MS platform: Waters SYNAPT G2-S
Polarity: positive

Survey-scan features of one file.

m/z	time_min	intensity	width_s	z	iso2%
105.954	11.89	3.8e2	81	-	-
375.210	11.89	2.2e2	14	-	-
311.252	11.89	1.6e2	30	-	-
315.136	11.89	1.5e2	21	-	-
165.114	11.89	1.4e2	43	-	-
385.291	11.89	1.4e2	55	-	-
135.002	11.89	1.4e2	31	-	-
265.256	11.89	1.3e2	33	-	-
550.620	11.89	1.1e2	30	-	-
107.059	11.89	1.0e2	23	-	-
360.238	11.89	8.4e1	22	-	-
125.082	11.96	6.3e2	31	-	-
313.089	11.96	3.1e2	44	-	-
236.167	11.96	2.3e2	27	-	-
394.872	11.96	2.0e2	53	-	-
247.116	11.96	2.0e2	64	-	-
255.121	11.96	1.8e2	55	-	-
277.140	11.96	1.1e2	28	-	-
261.130	12.01	3.2e2	52	-	-
112.896	12.01	2.7e2	47	-	-
233.077	12.01	2.2e2	77	-	-
194.117	12.01	2.0e2	41	-	-
347.185	12.01	1.8e2	77	-	-
333.094	12.01	1.7e2	15	-	-
245.135	12.01	1.7e2	39	-	-
143.041	12.01	1.5e2	21	-	-
357.147	12.06	5.1e2	39	-	-
273.147	12.06	3.1e2	64	-	-
349.029	12.06	2.0e2	19	-	-
297.240	12.06	1.8e2	52	-	-
238.225	12.06	1.8e2	31	-	-
368.866	12.06	1.7e2	28	-	-
236.173	12.06	1.6e2	73	-	-
176.118	12.06	1.4e2	16	-	-
148.112	12.09	4.9e2	51	-	-
144.103	12.09	4.0e2	24	-	-
225.042	12.09	2.3e2	20	-	-
313.234	12.09	1.9e2	58	-	-
373.121	12.09	1.8e2	59	-	-
258.281	12.09	1.3e2	56	-	-
